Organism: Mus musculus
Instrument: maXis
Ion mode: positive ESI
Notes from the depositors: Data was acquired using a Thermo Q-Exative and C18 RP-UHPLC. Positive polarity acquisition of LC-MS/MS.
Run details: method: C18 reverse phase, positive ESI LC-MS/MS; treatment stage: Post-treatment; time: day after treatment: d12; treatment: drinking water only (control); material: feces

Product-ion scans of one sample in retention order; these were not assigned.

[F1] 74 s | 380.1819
- LARGE: 120.080
- MEDIUM: 110.071, 121.087, 128.067, 146.059, 157.101, 162.018, 164.038, 180.115, 200.073, 207.106, 219.148, 255.974, 276.137, 313.209, 331.210, 336.884, 360.882

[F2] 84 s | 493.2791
- LARGE: 129.140, 200.128, 493.283
- MEDIUM: 63.936, 112.112, 120.079, 152.105, 155.119, 156.124, 164.111, 213.183, 216.115, 251.071, 272.117, 348.126, 465.251, 476.257, 477.259

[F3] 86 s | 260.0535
- LARGE: 142.064, 162.055, 170.061, 171.063
- MEDIUM: 86.096, 102.973, 108.049, 110.070, 118.061, 130.086, 143.071, 188.069, 191.054, 202.016, 210.011, 216.940, 232.108, 234.949

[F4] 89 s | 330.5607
- LARGE: 162.056, 220.027, 282.028
- MEDIUM: 144.043, 163.059, 164.069, 200.003, 202.018, 206.014, 208.061, 218.012, 219.017, 236.024, 238.040, 246.007, 256.052, 264.018, 300.037

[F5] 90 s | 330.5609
- LARGE: 162.056, 264.018, 282.028
- MEDIUM: 144.045, 163.059, 184.009, 200.003, 202.018, 206.014, 208.062, 218.013, 220.029, 236.023, 238.038, 246.007, 256.051, 283.033, 300.040

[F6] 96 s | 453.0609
- LARGE: 162.057, 246.008, 264.017, 282.028
- MEDIUM: 130.054, 163.058, 202.018, 208.032, 220.027, 224.024, 230.043, 238.038, 244.076, 256.052, 265.022, 273.022, 300.040, 453.063

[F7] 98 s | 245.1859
- LARGE: 162.056
- MEDIUM: 116.050, 134.060, 144.044, 163.058, 172.006, 174.022, 184.006, 192.035, 200.004, 202.018, 206.014, 210.045, 218.013, 220.027, 224.023, 236.024, 238.039

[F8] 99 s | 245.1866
- LARGE: 162.056
- MEDIUM: 86.095, 116.049, 134.061, 144.046, 172.007, 174.024, 184.007, 192.034, 200.003, 202.018, 206.010, 210.043, 218.012, 220.027, 224.024, 236.023, 238.039

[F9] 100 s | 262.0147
- LARGE: 170.060, 202.017
- MEDIUM: 103.055, 132.079, 140.010, 142.068, 146.060, 149.105, 162.055, 171.064, 198.927, 206.015, 210.042, 220.032, 224.019, 234.950, 236.029, 246.007

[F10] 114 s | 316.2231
- LARGE: 231.078, 277.129, 284.115
- MEDIUM: 111.055, 150.058, 151.058, 172.031, 173.130, 187.087, 210.973, 220.121, 230.092, 232.105, 242.094, 251.077, 257.099, 259.120, 302.126

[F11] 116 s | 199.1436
- LARGE: 120.952, 156.971, 158.970, 174.980, 176.980
- MEDIUM: 84.963, 96.941, 134.068, 138.960, 139.020, 139.964, 140.958, 145.102, 152.955, 161.045, 166.971, 175.971, 192.991

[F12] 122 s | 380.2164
- LARGE: 234.127, 235.122, 313.205
- MEDIUM: 110.073, 120.081, 130.093, 171.153, 176.070, 181.096, 182.075, 186.065, 196.060, 237.070, 241.015, 278.108, 280.177, 295.189, 331.214
